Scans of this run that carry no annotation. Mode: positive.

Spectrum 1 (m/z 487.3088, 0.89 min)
147.117 | 5.31
159.116 | 6.25
185.134 | 4.69
213.165 | 11.94
245.157 | 4.05
247.169 | 5.83
254.200 | 6.89
261.185 | 7.60
273.182 | 6.25
287.205 | 3.46
319.238 | 3.69
337.252 | 10.64
355.263 | 100.00
356.267 | 34.47
357.272 | 5.66
373.271 | 12.04

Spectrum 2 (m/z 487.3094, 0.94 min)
147.117 | 3.39
159.116 | 6.10
199.150 | 4.39
213.163 | 6.43
227.144 | 4.89
227.178 | 4.15
241.194 | 3.63
245.153 | 9.88
247.171 | 4.68
319.240 | 3.02
337.252 | 4.33
355.263 | 100.00
356.264 | 26.78
357.268 | 3.88
373.272 | 11.42
374.277 | 5.01

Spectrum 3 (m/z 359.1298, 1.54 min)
251.119 | 4.30
281.115 | 12.17
284.105 | 13.17
297.133 | 10.57
299.130 | 100.00
300.130 | 22.47
301.131 | 5.90

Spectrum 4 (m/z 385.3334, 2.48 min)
152.061 | 4.99
153.068 | 10.91
154.983 | 6.54
179.106 | 3.96
228.091 | 5.25
230.962 | 4.01
233.036 | 16.52
234.040 | 5.76
251.045 | 14.15
327.078 | 100.00
328.081 | 16.05

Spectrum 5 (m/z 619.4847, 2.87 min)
287.948 | 3.78
289.944 | 7.73
290.928 | 4.25
291.940 | 6.25
331.953 | 7.81
351.960 | 6.44
353.955 | 4.13
373.964 | 4.77
393.971 | 19.54
395.966 | 3.68
411.979 | 3.06
413.979 | 12.50
415.973 | 15.65
455.986 | 17.92
457.983 | 6.71
475.992 | 15.97
477.989 | 36.74
540.005 | 100.00
541.009 | 6.60
558.016 | 33.59
559.017 | 3.41

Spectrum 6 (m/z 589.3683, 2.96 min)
159.037 | 5.04
203.102 | 100.00
204.106 | 11.15
317.170 | 63.72
318.175 | 12.98
377.242 | 3.38

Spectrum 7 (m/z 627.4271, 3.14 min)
159.118 | 4.18
355.264 | 100.00
356.267 | 24.78
357.265 | 4.57
373.275 | 17.50
374.282 | 5.92
413.267 | 11.68
435.251 | 13.15
457.995 | 4.29
593.375 | 6.20
624.034 | 35.72
625.045 | 6.74
625.321 | 5.22

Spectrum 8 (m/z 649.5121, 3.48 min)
335.221 | 10.62
336.251 | 100.00
337.105 | 4.72
337.155 | 3.66
337.252 | 14.47
338.258 | 3.04

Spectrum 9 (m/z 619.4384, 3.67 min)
248.982 | 5.04
289.943 | 5.99
311.946 | 3.92
331.956 | 9.98
333.949 | 5.13
351.956 | 4.27
352.945 | 3.88
353.958 | 5.58
371.970 | 3.79
393.970 | 17.68
413.976 | 12.78
415.973 | 10.93
455.988 | 15.77
457.981 | 6.95
475.993 | 18.90
477.988 | 39.43
478.992 | 3.34
540.006 | 100.00
541.012 | 5.99
558.017 | 33.47
559.027 | 5.59
619.439 | 33.06

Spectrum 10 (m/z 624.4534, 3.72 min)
323.220 | 100.00
324.224 | 19.12
540.005 | 6.79
622.029 | 58.59

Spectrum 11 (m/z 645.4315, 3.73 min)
187.069 | 7.67
203.102 | 100.00
204.106 | 9.75
345.202 | 58.64
346.206 | 13.17

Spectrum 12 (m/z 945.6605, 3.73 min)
203.102 | 27.64
345.202 | 100.00
346.205 | 18.44

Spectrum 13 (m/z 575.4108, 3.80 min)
275.167 | 2.53
575.414 | 100.00

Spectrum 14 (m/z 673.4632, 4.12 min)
201.087 | 8.56
203.102 | 100.00
204.106 | 14.48
217.118 | 10.82
359.217 | 70.21
360.222 | 15.03
361.223 | 4.54

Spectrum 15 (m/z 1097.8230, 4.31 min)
337.253 | 3.84
355.264 | 100.00
356.267 | 26.03
357.270 | 3.22
373.274 | 16.67
374.278 | 4.45
513.394 | 5.79

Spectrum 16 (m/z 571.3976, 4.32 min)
355.264 | 3.95
413.267 | 84.62
414.271 | 22.56
415.271 | 2.72
431.276 | 7.39
571.397 | 100.00

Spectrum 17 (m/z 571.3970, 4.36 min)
295.152 | 4.38
413.268 | 82.91
414.272 | 28.91
431.279 | 4.28
571.395 | 100.00

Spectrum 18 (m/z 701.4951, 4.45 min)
203.102 | 100.00
204.105 | 10.97
215.102 | 5.76
373.234 | 87.94
374.236 | 18.96

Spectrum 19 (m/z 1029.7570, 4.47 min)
203.102 | 19.92
373.233 | 100.00
374.236 | 19.27

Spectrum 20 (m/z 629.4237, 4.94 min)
183.063 | 4.72
193.083 | 3.54
197.078 | 3.92
251.128 | 3.20
471.308 | 7.38
472.310 | 5.02
629.425 | 100.00

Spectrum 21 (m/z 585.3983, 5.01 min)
195.103 | 3.36
197.078 | 3.80
237.104 | 4.50
255.125 | 3.71
265.103 | 5.11
295.149 | 4.28
367.166 | 3.54
425.264 | 5.42
582.367 | 4.54
585.398 | 100.00

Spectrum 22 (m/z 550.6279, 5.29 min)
179.069 | 3.20
181.082 | 3.30
225.077 | 3.99
393.221 | 4.05
547.402 | 2.71
550.629 | 100.00

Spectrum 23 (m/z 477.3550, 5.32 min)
249.147 | 2.61
321.239 | 12.82
474.354 | 2.75
477.355 | 100.00

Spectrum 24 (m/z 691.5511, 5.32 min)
147.116 | 4.55
159.118 | 4.09
193.125 | 3.67
197.084 | 3.95
203.098 | 3.67
213.166 | 4.64
245.155 | 6.37
260.175 | 4.14
319.235 | 4.60
337.252 | 5.67
355.264 | 100.00
356.268 | 30.83
357.274 | 6.73
373.279 | 3.67
689.516 | 5.06
689.570 | 23.41

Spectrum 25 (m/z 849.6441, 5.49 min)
437.209 | 3.49
437.324 | 100.00
438.328 | 18.46
439.329 | 3.23
479.334 | 20.85
480.338 | 5.21
537.345 | 4.71

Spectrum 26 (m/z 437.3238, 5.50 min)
212.203 | 6.39
253.174 | 3.10
268.266 | 17.82
299.303 | 3.76
434.361 | 100.00
435.367 | 43.09
437.322 | 47.66

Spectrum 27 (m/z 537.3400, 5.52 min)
197.078 | 2.25
203.102 | 1.94
251.126 | 9.39
265.142 | 47.68
266.144 | 7.06
267.111 | 1.43
269.130 | 2.52
295.190 | 18.12
296.192 | 2.43
379.208 | 40.48
380.215 | 11.85
391.282 | 2.03
405.298 | 1.54
409.256 | 27.42
410.260 | 8.16
411.259 | 2.44
537.340 | 100.00

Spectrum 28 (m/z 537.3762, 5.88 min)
155.067 | 2.07
195.102 | 1.83
251.124 | 2.94
265.135 | 1.83
269.136 | 34.35
270.139 | 6.29
284.297 | 1.98
321.247 | 2.81
322.239 | 1.72
379.244 | 2.15
405.300 | 28.49
406.300 | 7.81
534.419 | 8.09
535.323 | 1.74
535.364 | 2.22
535.413 | 4.20
537.377 | 100.00

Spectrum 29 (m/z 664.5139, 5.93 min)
147.115 | 4.93
209.127 | 4.51
213.164 | 6.31
227.144 | 4.89
235.132 | 6.50
241.194 | 4.61
245.148 | 4.13
293.135 | 5.98
293.167 | 6.50
295.114 | 15.00
295.151 | 15.38
295.242 | 4.37
296.119 | 4.32
303.231 | 4.27
317.254 | 5.17
319.239 | 11.91
337.252 | 18.70
338.252 | 7.31
411.325 | 100.00
412.329 | 32.62
429.337 | 11.44
491.330 | 5.46

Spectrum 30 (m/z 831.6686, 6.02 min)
303.234 | 3.80
393.297 | 6.71
394.303 | 4.92
461.360 | 100.00
462.366 | 29.57
463.362 | 6.15
465.356 | 24.94
466.359 | 3.75

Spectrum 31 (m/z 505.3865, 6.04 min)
195.170 | 0.77
211.129 | 1.29
223.093 | 0.79
347.255 | 0.83
349.235 | 4.93
350.243 | 1.25
393.296 | 5.68
394.305 | 1.42
449.251 | 0.77
449.321 | 0.68
463.336 | 0.82
502.350 | 1.03
503.367 | 1.55
505.387 | 100.00

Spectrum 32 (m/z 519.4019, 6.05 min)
195.097 | 13.88
196.102 | 5.06
197.081 | 4.09
221.113 | 4.20
304.264 | 7.80
309.171 | 4.95
321.241 | 9.79
322.241 | 4.52
325.213 | 5.92
337.080 | 4.95
405.308 | 4.52
441.293 | 4.41
462.389 | 17.97
463.388 | 5.54
517.377 | 72.17
519.403 | 100.00

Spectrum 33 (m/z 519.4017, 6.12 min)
181.080 | 1.45
183.058 | 1.38
193.080 | 2.74
197.081 | 1.50
221.116 | 1.59
225.047 | 1.40
298.356 | 1.61
317.206 | 1.93
321.239 | 7.23
322.242 | 2.75
349.199 | 1.64
459.346 | 1.56
516.367 | 2.33
516.452 | 1.57
517.247 | 2.06
517.371 | 20.29
519.401 | 100.00

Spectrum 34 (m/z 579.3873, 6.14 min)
181.084 | 2.16
251.125 | 11.36
252.130 | 1.94
295.188 | 14.26
307.189 | 55.76
308.191 | 12.87
409.258 | 27.00
410.259 | 6.03
421.256 | 32.98
422.260 | 6.76
433.329 | 3.34
576.414 | 4.76
577.411 | 3.35
579.387 | 100.00

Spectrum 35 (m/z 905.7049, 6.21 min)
379.283 | 3.47
407.311 | 3.66
448.377 | 9.61
449.383 | 4.86
479.370 | 20.80
480.374 | 7.69
519.399 | 3.52
521.381 | 100.00
522.383 | 29.74
523.392 | 6.40

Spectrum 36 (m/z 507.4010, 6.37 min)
161.135 | 4.61
163.149 | 6.04
181.160 | 3.33
195.097 | 4.50
245.227 | 3.88
263.236 | 6.42
295.188 | 30.04
296.189 | 7.20
323.220 | 14.26
324.220 | 3.96
337.234 | 21.78
338.241 | 8.48
349.236 | 100.00
350.240 | 22.49
351.236 | 4.12
505.311 | 3.09
505.386 | 26.12

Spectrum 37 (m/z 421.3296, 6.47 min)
149.025 | 3.39
183.152 | 2.57
205.089 | 2.61
237.109 | 3.86
239.130 | 2.61
260.245 | 2.95
261.239 | 9.25
361.212 | 2.78
379.283 | 2.98
419.205 | 3.12
419.274 | 2.57
419.371 | 29.00
421.329 | 100.00

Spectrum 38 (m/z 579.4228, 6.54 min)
149.135 | 16.66
163.148 | 15.97
181.121 | 8.37
186.159 | 9.49
193.086 | 12.10
195.141 | 10.48
203.180 | 7.39
209.154 | 7.45
231.211 | 9.63
237.109 | 9.49
249.189 | 7.73
269.137 | 53.22
323.275 | 8.65
359.296 | 44.51
360.298 | 19.97
447.341 | 19.97
576.421 | 34.52
576.460 | 37.62
577.372 | 11.32
577.419 | 22.92
577.464 | 13.43
579.424 | 100.00

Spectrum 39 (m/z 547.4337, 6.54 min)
181.086 | 6.03
193.088 | 5.82
195.098 | 5.82
197.079 | 6.45
209.078 | 6.87
211.090 | 6.17
279.124 | 5.75
298.349 | 18.09
433.296 | 5.40
506.385 | 7.29
544.400 | 5.40
545.331 | 10.45
545.401 | 100.00

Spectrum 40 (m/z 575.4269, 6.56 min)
149.133 | 30.02
161.134 | 9.44
163.149 | 18.66
177.165 | 22.88
181.082 | 7.53
185.155 | 14.67
187.147 | 14.21
195.140 | 17.81
203.178 | 8.52
205.162 | 7.45
209.152 | 12.36
213.165 | 7.91
249.183 | 10.91
263.199 | 11.52
277.222 | 11.60
323.273 | 21.34
341.284 | 19.20
342.285 | 7.37
359.295 | 100.00
360.293 | 15.59
573.324 | 7.29
573.484 | 9.60

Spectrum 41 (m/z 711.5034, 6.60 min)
179.068 | 6.35
181.083 | 9.33
196.101 | 3.74
209.079 | 6.49
235.095 | 3.98
237.221 | 6.30
255.123 | 5.73
255.234 | 6.58
256.239 | 3.88
267.120 | 3.79
295.149 | 6.49
309.162 | 3.74
397.270 | 15.34
398.274 | 3.88
553.387 | 41.53
554.386 | 12.60
555.397 | 26.00
556.408 | 10.80
708.498 | 9.00
709.494 | 8.14
711.514 | 100.00

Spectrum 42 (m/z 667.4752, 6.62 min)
509.345 | 72.71
510.349 | 19.14
511.350 | 4.10
664.457 | 2.33
665.466 | 2.60
667.475 | 100.00

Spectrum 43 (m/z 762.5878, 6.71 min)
213.163 | 4.76
227.143 | 5.27
241.195 | 3.65
319.244 | 6.24
337.252 | 14.53
338.257 | 4.64
355.264 | 16.58
356.264 | 3.57
369.279 | 100.00
370.283 | 25.95
527.409 | 3.04

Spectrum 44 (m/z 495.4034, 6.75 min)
156.139 | 2.68
193.087 | 1.94
198.185 | 1.70
212.203 | 1.20
237.108 | 1.82
251.128 | 2.23
266.248 | 1.39
310.315 | 2.10
324.328 | 1.20
328.320 | 2.19
336.327 | 39.97
337.330 | 10.80
338.334 | 2.03
342.339 | 1.92
493.352 | 1.77
495.402 | 100.00

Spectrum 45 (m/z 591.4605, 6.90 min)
193.084 | 3.33
197.077 | 4.90
251.093 | 3.39
251.124 | 3.60
255.126 | 3.66
263.127 | 3.12
281.134 | 3.21
293.172 | 3.63
321.241 | 36.91
322.243 | 8.35
433.331 | 3.48
437.324 | 5.23
517.384 | 6.59
531.409 | 4.08
588.467 | 3.57
589.302 | 5.11
589.435 | 58.01
589.479 | 100.00
591.459 | 39.09

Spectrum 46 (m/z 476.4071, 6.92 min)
163.077 | 2.29
195.098 | 2.26
296.297 | 10.73
318.278 | 10.97
319.282 | 2.76
473.344 | 26.12
474.349 | 13.98
476.407 | 100.00

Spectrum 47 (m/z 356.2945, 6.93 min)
149.130 | 4.26
159.117 | 4.26
321.258 | 6.30
354.373 | 100.00
356.292 | 8.91

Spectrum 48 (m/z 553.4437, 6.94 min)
235.128 | 3.06
550.629 | 100.00
551.632 | 53.66
553.443 | 11.46

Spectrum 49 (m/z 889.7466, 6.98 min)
239.131 | 4.94
311.144 | 6.24
449.354 | 21.69
450.364 | 7.17
463.375 | 100.00
464.382 | 25.27
465.382 | 10.63
573.357 | 6.98
617.473 | 4.88
731.479 | 4.82
886.788 | 5.07
887.746 | 17.74

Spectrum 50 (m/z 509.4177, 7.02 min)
151.073 | 1.78
177.087 | 2.10
212.208 | 1.53
235.131 | 1.45
237.113 | 1.45
267.119 | 1.95
319.199 | 1.45
324.326 | 2.33
342.340 | 1.74
350.341 | 1.86
352.358 | 17.48
353.368 | 1.80
449.362 | 2.05
507.233 | 1.66
507.316 | 1.74
507.376 | 1.57
509.418 | 100.00

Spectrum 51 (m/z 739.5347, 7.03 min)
235.132 | 4.66
239.090 | 3.58
251.126 | 5.24
311.150 | 6.99
581.400 | 41.26
582.410 | 16.85
621.373 | 3.16
737.497 | 10.86
739.533 | 100.00

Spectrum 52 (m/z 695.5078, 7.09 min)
391.241 | 2.53
537.377 | 53.81
538.384 | 17.22
539.385 | 5.16
693.329 | 3.60
693.467 | 22.83
695.505 | 100.00

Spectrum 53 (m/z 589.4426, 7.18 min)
431.316 | 100.00
432.320 | 43.44
461.365 | 34.47

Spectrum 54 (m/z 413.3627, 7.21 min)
159.136 | 45.77
209.079 | 45.25
223.095 | 100.00
410.433 | 72.61

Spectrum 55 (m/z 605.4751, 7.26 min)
225.072 | 7.74
235.129 | 5.88
263.244 | 6.03
279.157 | 7.66
379.211 | 6.40
386.338 | 7.22
421.330 | 22.62
435.345 | 29.91
436.333 | 5.88
463.377 | 6.47
603.363 | 9.37
603.403 | 9.00
603.459 | 16.29
603.491 | 19.49
605.468 | 100.00

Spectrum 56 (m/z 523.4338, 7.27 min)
193.083 | 0.62
195.098 | 0.60
235.128 | 0.62
237.108 | 0.96
335.148 | 0.53
337.204 | 0.57
352.357 | 1.20
353.363 | 0.65
521.321 | 0.90
523.433 | 100.00

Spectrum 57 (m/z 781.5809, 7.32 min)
255.121 | 3.31
352.357 | 4.38
621.427 | 8.48
622.446 | 2.54
779.567 | 27.00
781.579 | 100.00

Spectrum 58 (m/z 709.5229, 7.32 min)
185.157 | 13.27
195.097 | 9.44
209.076 | 8.11
237.106 | 6.95
309.130 | 7.57
311.299 | 7.39
551.395 | 39.45
552.395 | 14.60
706.525 | 7.04
707.352 | 11.04
707.492 | 87.55
709.523 | 100.00

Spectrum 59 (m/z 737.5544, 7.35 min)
295.156 | 0.56
577.405 | 0.85
579.418 | 0.62
735.437 | 0.61
735.540 | 4.04
737.553 | 100.00

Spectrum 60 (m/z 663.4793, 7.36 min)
164.082 | 1.32
251.125 | 1.46
335.219 | 4.94
337.237 | 8.11
349.236 | 18.51
350.241 | 2.63
351.251 | 2.00
363.248 | 3.05
364.252 | 3.17
391.282 | 5.29
393.226 | 1.34
409.261 | 3.36
493.352 | 10.40
494.353 | 4.00
505.352 | 17.30
506.353 | 4.43
507.368 | 24.33
508.372 | 7.86
509.382 | 2.43
661.344 | 1.63
661.454 | 3.19
663.476 | 100.00

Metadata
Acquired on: maXis
Preparation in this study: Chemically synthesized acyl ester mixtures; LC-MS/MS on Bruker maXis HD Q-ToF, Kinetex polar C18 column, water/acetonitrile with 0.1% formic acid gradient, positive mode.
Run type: standard
Material: synthetic acyl ester mixture with fatty acid C9:0
Method: LC-MS/MS, maXis Q-ToF, positive mode
Project: Synthetic mixtures of acyl esters
Keywords: acyl esters, lipid
